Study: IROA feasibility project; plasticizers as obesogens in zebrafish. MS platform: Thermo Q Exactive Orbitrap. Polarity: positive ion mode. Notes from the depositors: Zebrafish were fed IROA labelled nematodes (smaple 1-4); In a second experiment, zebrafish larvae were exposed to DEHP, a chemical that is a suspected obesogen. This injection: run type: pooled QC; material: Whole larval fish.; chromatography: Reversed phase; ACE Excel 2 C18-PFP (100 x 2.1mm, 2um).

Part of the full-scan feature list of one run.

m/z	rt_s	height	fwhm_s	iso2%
226.071	458	1.7e5	2	-
111.541	458	3.1e5	5	-
272.160	458	2.5e5	2	-
261.122	458	2.3e5	1	-
74.023	458	1.5e5	1	-
264.141	458	1.3e5	2	-
89.507	458	2.0e5	1	-
132.077	458	1.9e5	2	-
119.090	458	1.5e5	2	-
76.030	458	1.4e5	1	-
70.012	459	9.6e5	83	-
147.066	459	3.7e5	2	-
395.410	459	1.7e5	9	-
74.060	459	1.6e5	41	-
392.189	459	7.5e5	2	-
190.084	459	6.1e5	2	-
162.110	459	5.3e5	2	-
151.545	459	4.6e5	2	-
289.050	459	4.1e5	3	-
254.088	459	3.4e5	3	-
119.071	459	2.3e5	2	-
415.223	459	2.2e5	2	-
151.035	459	2.0e5	1	-
292.067	459	1.7e5	1	-
75.030	459	1.6e5	1	-
412.207	459	1.3e6	2	-
169.126	459	1.2e6	2	-
118.065	459	1.1e6	2	-
214.127	459	1.0e6	2	-
117.056	459	9.3e5	2	-
126.092	459	5.4e5	2	-
74.023	459	4.7e5	2	-
237.113	459	3.3e5	2	-
170.060	459	3.0e5	2	-
163.052	459	2.7e5	2	-
204.089	459	2.5e5	1	-
147.099	459	2.1e5	2	-
246.073	459	2.0e5	2	-
197.102	459	1.9e5	2	-
419.220	459	1.9e5	2	-
163.095	459	1.8e5	2	-
314.216	459	1.7e5	1	-
77.038	459	1.6e5	1	-
132.081	459	1.2e6	2	-
139.095	459	1.1e6	2	-
230.138	459	9.7e5	4	-
155.090	459	8.7e5	2	-
144.081	459	8.3e5	2	-
243.052	459	7.3e5	3	-
423.242	459	7.3e5	2	-
141.110	459	7.1e5	2	-
431.259	459	6.2e5	2	-
223.036	459	5.0e5	4	-
143.073	459	4.7e5	2	-
170.109	459	4.0e5	2	-
115.053	459	3.6e5	2	-
134.093	459	3.4e5	2	-
221.093	459	3.3e5	2	-
76.030	459	2.6e5	1	-
153.106	459	2.5e5	2	-
200.104	459	1.9e5	2	-
153.053	459	1.6e5	2	-
206.182	459	1.4e5	2	-
126.990	459	1.4e5	1	-
160.076	459	7.5e5	2	-
125.084	459	4.5e5	2	-
154.114	459	4.1e5	2	-
142.539	459	2.5e5	2	-
198.711	459	2.4e5	21	-
363.161	459	2.2e5	2	-
209.606	459	2.0e5	2	-
399.203	459	1.9e5	1	-
229.589	459	1.9e5	2	-
206.177	459	1.8e5	2	-
232.130	459	1.8e5	2	-
181.097	459	1.7e5	2	-
358.206	459	2.7e5	1	-
157.063	459	2.6e5	3	-
148.057	459	2.3e5	2	-
249.061	459	2.2e5	2	-
142.065	459	1.8e5	1	-
237.087	459	1.7e5	2	-
157.076	459	1.7e5	2	-
149.060	459	1.6e5	3	-
431.168	459	1.5e5	2	-
224.069	459	1.4e5	2	-
121.065	459	1.3e5	2	-
153.044	460	2.3e5	2	-
300.086	460	2.3e5	2	-
152.071	460	2.2e5	1	-
168.571	460	1.6e5	2	-
198.209	460	6.9e5	61	-
217.096	460	3.8e5	2	-
132.809	460	2.1e5	35	-
228.133	460	2.0e5	1	-
249.089	460	1.7e5	1	-
330.110	460	1.6e5	1	-
70.012	460	9.1e5	42	-
108.536	460	1.7e5	2	-
101.528	461	2.1e5	5	-
